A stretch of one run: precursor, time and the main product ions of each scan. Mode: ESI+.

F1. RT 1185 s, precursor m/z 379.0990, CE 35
{129.1391, 11%}, {217.1045, 8%}, {247.1479, 15%}, {269.3237, 18%}, {289.1311, 11%}, {315.1823, 15%}, {333.3463, 17%}, {360.3927, 19%}, {361.0583, 100%}

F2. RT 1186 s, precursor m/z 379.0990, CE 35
{200.8771, 44%}, {219.1237, 34%}, {233.1185, 11%}, {259.0365, 19%}, {272.2702, 17%}, {276.3375, 26%}, {291.3038, 14%}, {319.2520, 13%}, {334.9888, 19%}, {337.0805, 24%}, {362.9529, 100%}

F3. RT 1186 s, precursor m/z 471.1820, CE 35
{295.2594, 64%}, {350.8508, 83%}, {385.5838, 58%}, {453.1474, 100%}

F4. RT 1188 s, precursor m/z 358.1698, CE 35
{150.1602, 2%}, {162.8326, 2%}, {208.1257, 1%}, {208.9403, 8%}, {225.8940, 2%}, {258.2580, 9%}, {258.9061, 23%}, {276.8688, 2%}, {294.8423, 100%}, {316.3280, 1%}, {319.9897, 1%}, {330.8303, 2%}, {340.2592, 11%}, {340.9290, 54%}, {347.2386, 1%}

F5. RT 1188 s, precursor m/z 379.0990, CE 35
{115.1121, 44%}, {133.0909, 21%}, {150.9206, 23%}, {246.9686, 35%}, {248.8935, 27%}, {264.9890, 19%}, {279.1194, 19%}, {334.1953, 52%}, {335.6509, 25%}, {361.1380, 100%}

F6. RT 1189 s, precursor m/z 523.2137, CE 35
{165.0113, 13%}, {183.0517, 100%}, {184.1544, 4%}, {185.1752, 3%}, {203.1832, 3%}, {324.9174, 2%}, {392.9387, 1%}, {395.0549, 13%}, {420.4595, 2%}, {429.1199, 2%}, {497.9608, 3%}

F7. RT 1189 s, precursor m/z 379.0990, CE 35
{128.8701, 7%}, {142.8166, 10%}, {200.9360, 45%}, {219.0472, 32%}, {275.0447, 5%}, {300.1659, 12%}, {318.9343, 5%}, {320.8312, 5%}, {335.3342, 24%}, {337.3431, 17%}, {346.9951, 5%}, {353.3079, 7%}, {363.0497, 100%}

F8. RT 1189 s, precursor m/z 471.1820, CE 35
{158.9654, 54%}, {255.2119, 59%}, {325.1484, 79%}, {425.2213, 59%}, {453.0933, 100%}

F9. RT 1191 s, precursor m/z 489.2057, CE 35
{329.2212, 63%}, {445.4474, 100%}, {471.5746, 100%}

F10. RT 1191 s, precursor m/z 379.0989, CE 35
{247.1678, 31%}, {289.1677, 8%}, {295.1523, 10%}, {319.3868, 12%}, {323.1097, 11%}, {331.0173, 16%}, {336.7346, 8%}, {360.1971, 26%}, {361.1292, 100%}

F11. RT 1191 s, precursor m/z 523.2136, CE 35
{165.0467, 25%}, {167.1089, 3%}, {183.0382, 100%}, {345.2336, 4%}, {362.9655, 2%}, {364.0727, 2%}, {379.1009, 4%}, {390.9347, 3%}, {395.0673, 9%}, {419.4630, 2%}, {507.0971, 5%}

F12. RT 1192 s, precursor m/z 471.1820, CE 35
{338.7381, 18%}, {434.8963, 18%}, {453.0000, 100%}

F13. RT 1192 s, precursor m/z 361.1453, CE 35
{162.9862, 5%}, {198.8926, 3%}, {205.0263, 5%}, {210.8852, 5%}, {257.1480, 3%}, {257.8061, 3%}, {271.1923, 18%}, {272.0797, 7%}, {272.9709, 4%}, {273.7648, 2%}, {280.2126, 59%}, {295.7515, 7%}, {306.9743, 5%}, {314.9799, 16%}, {317.2667, 2%}, {324.7889, 87%}, {326.0038, 18%}, {331.0569, 5%}, {342.8236, 100%}, {343.9346, 15%}

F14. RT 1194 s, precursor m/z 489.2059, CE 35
{149.0236, 100%}, {327.1598, 17%}, {333.6969, 25%}, {338.2268, 13%}, {426.8721, 17%}

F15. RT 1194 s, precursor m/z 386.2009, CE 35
{133.0652, 92%}, {208.8870, 29%}, {289.1515, 27%}, {294.8395, 100%}, {304.6708, 24%}, {324.2414, 54%}, {350.3639, 49%}, {368.1372, 35%}

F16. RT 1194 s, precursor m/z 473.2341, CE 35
{271.1297, 77%}, {294.8024, 70%}, {307.3624, 92%}, {326.9790, 93%}, {370.6945, 100%}

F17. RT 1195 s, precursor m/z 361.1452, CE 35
{199.2238, 6%}, {236.8187, 3%}, {260.8040, 4%}, {271.1444, 21%}, {280.1896, 55%}, {287.1345, 3%}, {289.0168, 9%}, {290.1788, 5%}, {297.2023, 3%}, {307.9986, 4%}, {315.2961, 4%}, {317.0014, 5%}, {319.7976, 4%}, {324.8275, 100%}, {325.9438, 22%}, {342.8851, 90%}, {346.3289, 5%}

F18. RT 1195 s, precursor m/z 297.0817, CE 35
{279.2252, 2%}, {281.0759, 100%}

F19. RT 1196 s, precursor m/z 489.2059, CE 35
{149.0201, 100%}, {387.1597, 100%}, {399.2752, 59%}, {429.3167, 59%}

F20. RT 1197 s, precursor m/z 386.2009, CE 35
{115.0116, 12%}, {140.9458, 9%}, {282.3043, 13%}, {295.0891, 100%}, {314.1649, 12%}, {322.1636, 17%}, {368.1658, 39%}

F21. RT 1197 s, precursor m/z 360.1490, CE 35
{115.0030, 2%}, {126.9998, 2%}, {190.0055, 3%}, {226.9986, 1%}, {250.1606, 3%}, {260.7476, 1%}, {271.1884, 2%}, {288.8626, 12%}, {294.1420, 3%}, {294.7458, 1%}, {296.0332, 5%}, {299.6971, 2%}, {306.8411, 16%}, {314.2117, 6%}, {315.2145, 1%}, {324.4015, 27%}, {325.0302, 85%}, {341.6690, 18%}, {342.8922, 100%}, {351.3478, 1%}

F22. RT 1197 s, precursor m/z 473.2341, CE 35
{132.8778, 25%}, {265.2069, 40%}, {353.0713, 15%}, {361.2753, 32%}, {455.2557, 100%}, {463.6743, 32%}

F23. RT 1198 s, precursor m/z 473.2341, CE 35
{174.8445, 28%}, {266.2554, 28%}, {267.1982, 40%}, {294.9450, 34%}, {312.9774, 52%}, {457.0424, 100%}

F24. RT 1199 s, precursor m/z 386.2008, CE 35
{130.9624, 21%}, {205.1906, 13%}, {245.9245, 15%}, {258.9485, 52%}, {293.8210, 16%}, {295.1285, 24%}, {337.9149, 15%}, {339.7798, 22%}, {343.2531, 13%}, {368.1761, 100%}

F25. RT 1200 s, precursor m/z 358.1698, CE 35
{126.9408, 4%}, {144.9691, 3%}, {162.8334, 4%}, {198.2048, 2%}, {205.1585, 1%}, {224.1402, 2%}, {229.2723, 1%}, {258.8286, 6%}, {271.2935, 1%}, {277.1010, 2%}, {282.3447, 2%}, {289.2722, 3%}, {294.1808, 5%}, {295.9590, 5%}, {297.0211, 2%}, {305.7222, 1%}, {306.9005, 5%}, {315.6702, 2%}, {323.2919, 4%}, {324.7435, 100%}, {331.0557, 2%}, {337.1659, 3%}, {341.4196, 10%}, {342.8724, 74%}

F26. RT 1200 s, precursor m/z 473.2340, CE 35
{133.1284, 100%}, {258.7624, 30%}, {264.9863, 91%}, {342.9955, 62%}, {454.5343, 51%}

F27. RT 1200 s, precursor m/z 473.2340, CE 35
{295.0481, 100%}, {297.1307, 23%}, {312.9779, 37%}, {325.2180, 85%}, {370.6760, 43%}

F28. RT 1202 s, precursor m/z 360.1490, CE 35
{116.0027, 2%}, {126.9344, 2%}, {179.9651, 9%}, {209.0231, 2%}, {238.2689, 2%}, {240.0635, 2%}, {243.8675, 2%}, {259.1127, 3%}, {259.9160, 8%}, {269.8155, 2%}, {271.1292, 4%}, {280.0009, 2%}, {288.8490, 17%}, {293.0021, 3%}, {294.1226, 10%}, {294.9654, 6%}, {295.8026, 8%}, {296.9032, 8%}, {299.8495, 2%}, {306.9044, 7%}, {314.0927, 2%}, {323.2812, 3%}, {324.9131, 100%}, {341.6671, 23%}, {342.7570, 91%}, {354.0591, 2%}

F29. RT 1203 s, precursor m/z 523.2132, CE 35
{162.8692, 1%}, {165.0457, 8%}, {183.0675, 100%}, {287.1875, 2%}, {315.0361, 3%}, {352.3755, 6%}, {353.1442, 3%}, {379.2524, 2%}, {412.0953, 3%}, {505.0475, 3%}

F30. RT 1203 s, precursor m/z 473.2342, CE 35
{132.9932, 33%}, {265.0958, 100%}, {325.1344, 11%}, {411.2105, 25%}, {419.4317, 22%}, {427.3279, 14%}, {437.2837, 24%}

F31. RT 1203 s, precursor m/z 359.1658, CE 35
{114.8848, 4%}, {132.9654, 3%}, {174.9112, 2%}, {197.0160, 2%}, {210.8791, 3%}, {218.9886, 2%}, {229.0606, 8%}, {243.3070, 3%}, {260.0625, 2%}, {271.1366, 3%}, {277.0026, 3%}, {287.1544, 3%}, {294.8759, 94%}, {295.9552, 29%}, {313.0862, 6%}, {329.1555, 2%}, {340.7603, 100%}, {341.7086, 2%}

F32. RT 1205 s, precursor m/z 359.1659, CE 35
{208.8935, 5%}, {258.2178, 9%}, {258.9204, 34%}, {269.0765, 3%}, {278.2381, 3%}, {283.8934, 5%}, {294.8160, 100%}, {295.8518, 19%}, {313.1867, 13%}, {330.8284, 2%}, {340.7457, 90%}, {342.2050, 2%}, {342.9505, 3%}, {350.7099, 4%}

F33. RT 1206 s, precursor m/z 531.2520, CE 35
{277.1544, 7%}, {306.7818, 25%}, {360.2507, 5%}, {361.0707, 8%}, {369.1369, 26%}, {397.0578, 100%}

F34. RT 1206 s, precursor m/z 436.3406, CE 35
{148.9655, 3%}, {279.0466, 2%}, {290.8534, 1%}, {305.3652, 1%}, {340.1134, 4%}, {361.2567, 3%}, {376.1103, 3%}, {390.1846, 16%}, {391.0301, 100%}, {406.1203, 1%}, {412.8742, 3%}

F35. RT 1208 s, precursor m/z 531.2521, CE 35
{205.2330, 5%}, {277.1811, 12%}, {306.9116, 29%}, {309.1008, 6%}, {317.7167, 8%}, {336.6795, 18%}, {350.9694, 5%}, {369.1417, 5%}, {397.0112, 100%}, {427.7347, 7%}, {467.1303, 4%}

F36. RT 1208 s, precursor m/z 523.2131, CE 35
{164.9822, 9%}, {183.0857, 100%}, {272.1210, 4%}, {353.0073, 4%}, {360.3763, 2%}, {407.1954, 4%}, {463.0078, 3%}, {477.3675, 4%}, {479.5618, 2%}, {505.3846, 3%}

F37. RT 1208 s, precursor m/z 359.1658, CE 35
{179.1462, 3%}, {226.7829, 2%}, {258.0190, 11%}, {258.9262, 11%}, {260.0431, 5%}, {270.7780, 3%}, {275.7626, 3%}, {279.1764, 3%}, {293.1469, 4%}, {294.8215, 100%}, {296.0006, 37%}, {313.3734, 10%}, {329.1453, 3%}, {331.2139, 2%}, {341.0959, 65%}, {341.9515, 10%}

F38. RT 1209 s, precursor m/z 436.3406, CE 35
{149.0303, 4%}, {315.2684, 1%}, {345.7327, 1%}, {361.1494, 2%}, {376.1508, 2%}, {391.1345, 100%}, {418.4478, 3%}

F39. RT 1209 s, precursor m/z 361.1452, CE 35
{114.9672, 4%}, {181.0384, 3%}, {198.9499, 3%}, {257.1663, 8%}, {259.9801, 7%}, {263.0390, 5%}, {271.3023, 26%}, {280.2728, 47%}, {299.3129, 4%}, {315.1573, 7%}, {320.2200, 11%}, {324.3779, 12%}, {324.9821, 55%}, {325.7992, 16%}, {342.1817, 13%}, {342.9093, 100%}, {343.8794, 24%}, {351.4198, 9%}

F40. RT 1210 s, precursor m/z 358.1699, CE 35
{179.0873, 3%}, {208.8344, 5%}, {225.9883, 6%}, {258.9066, 21%}, {269.0312, 2%}, {294.9955, 100%}, {311.9200, 1%}, {317.3580, 1%}, {329.3991, 3%}, {340.0330, 21%}, {340.8840, 65%}

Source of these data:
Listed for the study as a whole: Petroselinum crispum, blank sample
Mass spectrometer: LTQ-FT (Thermo Fisher Scientific)
Sample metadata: cultivar: Paramount; organism: Petroselinum crispum; tissue: root; treatment: cultivation shelf grown, 15N labeled
Title: LC-MS analysis of parsley
